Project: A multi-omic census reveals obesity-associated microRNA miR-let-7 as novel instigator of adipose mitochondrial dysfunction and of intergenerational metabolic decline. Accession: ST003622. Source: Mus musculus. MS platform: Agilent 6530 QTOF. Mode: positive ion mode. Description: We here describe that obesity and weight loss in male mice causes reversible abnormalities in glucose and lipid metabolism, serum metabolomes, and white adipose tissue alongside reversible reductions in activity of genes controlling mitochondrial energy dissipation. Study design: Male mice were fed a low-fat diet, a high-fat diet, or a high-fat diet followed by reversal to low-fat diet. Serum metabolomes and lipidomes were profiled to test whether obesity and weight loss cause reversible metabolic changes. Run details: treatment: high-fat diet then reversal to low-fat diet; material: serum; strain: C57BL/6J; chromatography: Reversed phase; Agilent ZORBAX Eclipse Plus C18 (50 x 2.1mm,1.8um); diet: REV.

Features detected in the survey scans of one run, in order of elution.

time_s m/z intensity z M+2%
85 873.009 7.7e2 - -
85 285.986 7.4e2 - -
85 462.963 7.1e2 - -
85 676.957 6.7e2 - -
85 330.016 1.5e3 - -
85 427.015 1.4e3 - -
85 42.034 1.2e3 - -
85 289.982 9.4e2 - -
86 193.118 3.7e3 - -
86 272.009 1.6e3 - -
86 194.117 8.9e2 - -
86 242.982 1.0e3 - -
86 134.041 9.8e2 - -
86 148.002 8.3e2 - -
86 148.096 4.0e3 - -
86 130.084 2.5e3 - -
86 96.044 1.8e3 - -
86 262.999 1.2e3 - -
86 142.943 1.0e3 - -
86 164.090 9.7e2 - -
87 170.079 4.2e3 - -
87 258.981 2.0e3 - -
87 107.082 1.1e3 - -
87 341.174 2.3e3 3 -
87 131.929 2.1e3 - -
87 263.075 1.2e3 - -
87 511.254 1.1e3 2 -
87 124.094 1.0e3 - -
87 45.034 8.6e2 - -
87 89.060 7.3e2 - -
87 163.114 7.1e2 - -
87 166.086 3.3e3 - -
87 136.057 1.2e3 - -
87 419.314 8.1e2 - -
88 218.140 3.1e3 - -
88 385.128 2.3e3 - -
88 334.095 9.6e2 - -
88 104.065 1.3e3 - -
88 150.979 7.5e2 - -
88 197.052 6.8e2 - -
88 134.081 2.3e3 - -
88 88.076 1.3e3 - -
88 151.058 1.2e3 - -
89 657.122 4.1e3 1 -
89 147.108 2.9e3 - -
89 484.118 2.7e3 - -
89 326.058 2.2e3 - -
89 679.104 1.8e3 1 -
89 174.034 1.7e3 - -
89 689.060 1.3e3 1 -
89 139.050 1.1e3 - -
89 415.073 7.0e2 - -
89 667.078 3.7e3 1 22
89 484.116 2.8e3 - -
89 296.105 2.7e3 - -
89 651.110 2.5e3 - -
89 355.075 1.4e3 - -
89 275.570 1.4e3 - -
89 673.091 1.1e3 - -
89 334.544 8.7e2 - -
89 666.074 7.5e2 - -
89 755.087 6.8e2 - -
89 126.064 3.4e3 - -
89 242.113 1.9e3 - -
89 335.041 8.7e2 - -
90 339.155 3.3e3 1 -
90 156.070 1.9e3 - -
90 264.128 1.0e3 - -
90 242.150 9.9e2 - -
90 170.083 9.2e2 - -
90 203.116 9.2e2 - -
90 233.113 1.8e3 - -
90 159.024 1.2e3 - -
90 375.998 1.0e3 - -
90 230.984 9.7e2 - -
90 174.019 4.0e3 - -
90 175.021 3.9e3 - -
90 229.975 3.6e3 - -
90 260.973 2.9e3 - -
90 199.069 2.6e3 - -
90 303.057 2.5e3 - -
90 348.990 1.8e3 - -
90 281.073 1.7e3 - -
90 325.037 1.6e3 - -
90 197.003 1.2e3 - -
90 91.019 1.2e3 - -
90 214.002 1.1e3 - -
90 133.515 1.0e3 - -
90 169.536 8.1e2 - -
91 319.069 3.1e3 - -
91 271.000 1.9e3 - -
91 190.028 1.4e3 - -
91 313.013 1.3e3 - -
91 231.054 1.1e3 - -
91 111.532 1.1e3 - -
91 297.037 9.5e2 - -
91 397.049 9.3e2 - -
91 125.529 9.0e2 - -
91 359.017 7.0e2 - -
91 283.088 1.9e3 - -
91 110.032 1.4e3 - -
91 80.948 8.2e2 - -
91 157.011 7.5e2 - -
91 192.069 1.5e3 - -
91 240.102 1.3e3 - -
92 204.235 1.1e3 - -
92 139.001 7.4e2 - -
92 354.075 6.8e2 - -
92 169.052 1.3e3 - -
92 348.068 1.1e3 - -
92 178.122 1.0e3 - -
92 148.005 9.0e2 - -
92 218.988 7.4e2 - -
92 128.069 8.9e2 - -
93 162.075 2.5e3 - -
93 110.010 7.5e2 - -
93 213.123 1.2e3 - -
93 159.016 1.1e3 - -
93 287.122 9.5e2 - -
93 169.046 7.6e2 - -
93 164.921 7.3e2 - -
93 156.065 2.1e3 - -
94 202.028 1.4e3 - -
94 206.045 1.4e3 - -
94 694.139 1.3e3 1 -
94 142.951 1.1e3 - -
94 224.127 1.4e3 - -
94 230.990 8.2e2 - -
94 184.984 7.9e2 - -
94 161.001 8.9e2 - -
94 242.156 7.6e2 - -
94 229.969 6.9e2 - -
95 126.018 1.9e3 - -
95 205.026 1.1e3 - -
95 120.065 1.1e3 - -
95 146.074 7.9e2 - -
95 307.082 2.7e3 - -
95 388.112 1.3e3 - -
95 263.076 1.2e3 - -
95 419.314 8.6e2 - -
95 775.205 7.0e2 - -
95 243.081 2.2e3 - -
95 174.035 1.5e3 - -
95 110.012 1.0e3 - -
95 90.509 8.9e2 - -
95 116.104 7.4e2 - -
95 148.002 6.8e2 - -
96 208.154 3.2e3 - -
96 329.031 1.2e3 - -
96 661.323 1.0e3 - -
96 289.042 9.5e2 - -
96 160.126 8.8e2 - -
96 379.083 7.3e2 - -
96 267.058 4.0e3 - -
96 331.165 3.1e3 - -
96 924.015 2.0e3 - -
96 402.127 1.1e3 - -
96 334.973 9.9e2 - -
96 169.051 8.1e2 - -
96 133.927 7.6e2 - -
96 331.169 3.4e3 - -
96 136.050 2.1e3 - -
96 325.016 1.3e3 - -
96 162.530 1.1e3 - -
96 344.999 9.6e2 - -
96 188.037 9.2e2 - -
97 212.052 2.8e3 - -
97 180.098 9.6e2 - -
97 263.073 9.4e2 - -
97 85.029 7.0e2 - -
97 186.074 6.7e2 - -
97 344.133 3.4e3 1 -
97 105.054 1.8e3 - -
97 175.016 1.1e3 - -
97 200.002 8.1e2 - -
97 130.526 6.7e2 - -
97 190.072 2.2e3 - -
97 148.007 8.9e2 - -
97 219.039 8.2e2 - -
97 96.958 6.9e2 - -
98 130.007 2.7e3 - -
98 238.093 1.4e3 - -
98 103.039 1.1e3 - -
98 122.963 1.0e3 - -
98 242.061 8.4e2 - -
98 172.957 3.3e3 - -
98 314.132 1.6e3 1 -
98 120.067 8.0e2 - -
99 273.156 1.3e3 - -
99 84.961 1.1e3 - -
99 127.039 9.6e2 - -
99 383.101 9.3e2 - -
99 142.951 8.9e2 - -
99 214.074 7.8e2 - -
99 186.077 7.6e2 - -
99 131.930 2.2e3 - -
99 292.117 1.2e3 - -
99 128.067 8.8e2 - -
99 174.956 1.4e3 - -
99 242.154 7.7e2 - -
100 144.062 1.5e3 - -
100 154.971 8.3e2 - -
100 304.136 1.6e3 - -
100 322.129 1.4e3 - -
100 202.085 9.5e2 - -
100 310.126 6.9e2 - -
100 151.038 7.6e2 - -
101 192.123 2.2e3 - -
101 195.993 9.6e2 - -
101 288.202 7.5e2 - -
101 273.974 7.1e2 - -
101 132.078 4.1e3 - -
101 233.112 2.7e3 - -
101 147.110 1.7e3 - -
101 167.014 1.7e3 - -
101 245.160 8.5e2 - -
101 107.049 3.1e3 - -
101 233.115 2.3e3 - -
101 453.051 2.2e3 - -
101 95.050 2.0e3 - -
101 220.036 1.5e3 - -
101 120.059 1.4e3 - -
101 568.187 1.3e3 1 -
101 582.175 1.3e3 - -
101 178.123 1.0e3 - -
101 401.104 9.8e2 - -
101 598.148 9.1e2 - -
101 363.153 8.8e2 - -
101 270.053 7.5e2 - -
102 226.046 3.2e3 - -
102 77.039 2.1e3 - -
102 282.006 1.9e3 - -
102 266.036 1.2e3 - -
102 112.051 9.7e2 - -
102 455.046 9.6e2 - -
102 109.071 9.2e2 - -
102 107.085 8.2e2 - -
102 280.091 3.1e3 - -
102 220.038 1.4e3 - -
102 139.964 9.4e2 - -
102 296.065 7.0e2 - -
102 271.977 1.9e3 - -
102 258.110 1.3e3 - -
102 419.313 9.5e2 - -
102 103.049 9.2e2 - -
103 353.134 1.9e3 - -
103 139.962 9.1e2 - -
103 232.127 7.6e2 - -
103 60.046 7.2e2 - -
104 179.991 1.8e3 - -
104 126.019 1.3e3 - -
104 142.957 1.1e3 - -
104 154.967 1.1e3 - -
104 90.507 9.7e2 - -
104 202.026 8.3e2 - -
104 101.078 7.3e2 - -
104 84.959 9.6e2 - -
104 348.160 7.8e2 - -
104 116.976 1.3e3 - -
104 148.065 9.4e2 - -
104 127.039 7.6e2 - -
104 193.931 6.9e2 - -
105 228.085 1.6e3 - -
105 223.990 1.1e3 - -
105 327.083 8.8e2 - -
105 146.073 8.2e2 - -
105 153.039 7.8e2 - -
105 208.064 1.8e3 - -
105 130.081 9.1e2 - -
105 130.965 8.9e2 - -
105 156.063 8.6e2 - -
105 205.123 8.1e2 - -
105 327.076 7.0e2 - -
105 120.065 7.0e2 - -
105 125.987 3.9e3 - -
105 89.508 3.2e3 - -
105 102.014 2.7e3 - -
105 194.118 2.1e3 - -
105 206.102 9.4e2 - -
105 159.967 7.7e2 - -
105 158.963 3.0e3 - -
105 316.112 7.3e2 - -
105 197.992 6.8e2 - -
106 221.092 2.3e3 - -
106 174.954 1.2e3 - -
106 171.067 9.2e2 - -
106 98.984 1.7e3 - -
106 123.052 9.7e2 - -
106 174.035 9.2e2 - -
106 142.958 8.8e2 - -
106 173.075 8.5e2 - -
106 124.085 7.5e2 - -
106 81.521 1.9e3 - -
106 371.605 7.5e2 - -
106 156.068 7.5e2 - -
107 205.128 8.0e2 - -
107 242.154 7.2e2 - -
107 133.926 7.0e2 - -
107 238.982 8.0e2 - -
107 156.981 1.9e3 - -
107 188.999 1.8e3 - -
108 141.015 2.9e3 - -
108 188.997 2.0e3 - -
108 184.984 1.3e3 - -
108 211.984 1.0e3 - -
108 221.998 9.0e2 - -
108 353.021 8.7e2 - -
108 288.077 2.3e3 - -
108 176.067 2.2e3 - -
108 379.045 1.9e3 - -
108 326.028 1.7e3 - -
108 435.143 1.4e3 - -
108 353.092 1.1e3 - -
108 427.163 1.0e3 - -
108 324.996 6.9e2 - -
108 428.082 6.8e2 - -
108 406.099 6.8e2 - -
108 174.123 2.2e3 - -
108 304.047 2.1e3 - -
108 303.008 1.7e3 - -
108 119.034 1.4e3 - -
108 414.098 1.1e3 - -
108 296.993 1.1e3 - -
108 69.070 1.1e3 - -
109 154.083 3.2e3 - -
109 393.037 1.4e3 - -
109 215.981 9.4e2 - -
109 257.004 8.8e2 - -
109 73.029 8.0e2 - -
109 203.052 2.5e3 - -
109 322.106 1.7e3 - -
109 103.036 1.1e3 - -
109 312.964 8.0e2 - -
109 302.049 7.3e2 - -
109 198.006 2.2e3 - -
109 115.075 1.1e3 - -
110 230.025 2.6e3 - -
110 72.939 8.5e2 - -
110 231.165 8.2e2 - -
110 182.030 1.3e3 - -
110 263.077 9.1e2 - -
110 150.060 8.5e2 - -
110 419.314 9.2e2 - -
110 262.032 8.2e2 - -
111 238.980 1.1e3 - -
111 183.080 9.8e2 - -
111 147.109 1.7e3 - -
111 101.076 8.0e2 - -
111 135.003 6.9e2 - -
111 147.076 2.8e3 1 -
111 169.058 2.6e3 - -
111 262.127 2.0e3 - -
111 262.038 1.2e3 - -
111 129.066 1.2e3 - -
111 139.965 9.6e2 - -
111 195.990 9.3e2 - -
111 362.141 9.0e2 - -
111 142.959 8.6e2 - -
111 292.118 8.3e2 - -
112 245.161 2.5e3 - -
112 316.135 1.9e3 - -
112 179.991 1.3e3 - -
112 167.015 9.4e2 - -
112 154.048 2.7e3 - -
112 90.055 2.0e3 - -
112 348.143 1.4e3 - -
112 156.069 6.9e2 - -
112 276.144 2.9e3 - -
112 186.074 9.2e2 - -
113 361.137 3.3e3 - -
113 144.064 9.2e2 - -
113 165.058 8.7e2 - -
113 119.088 8.2e2 - -
113 178.120 1.2e3 - -
113 224.998 9.5e2 - -
113 263.076 1.2e3 - -
113 208.065 7.6e2 - -
114 61.008 3.1e3 - -
114 291.085 1.2e3 - -
114 43.019 1.0e3 - -
114 142.955 8.9e2 - -
114 261.029 7.9e2 - -
114 247.048 3.0e3 - -
114 241.024 2.8e3 - -
114 175.018 2.7e3 - -
114 262.014 2.6e3 - -
114 105.054 1.9e3 - -
114 351.093 1.5e3 - -
114 133.008 8.8e2 - -
114 243.024 8.0e2 - -
114 293.046 6.9e2 - -
114 200.000 3.9e3 - -
114 241.027 3.1e3 - -
114 189.010 2.3e3 - -
114 275.049 2.0e3 - -
114 113.964 1.9e3 - -
114 130.048 1.2e3 - -
114 182.028 1.0e3 - -
114 203.977 9.7e2 - -
114 204.978 9.4e2 - -
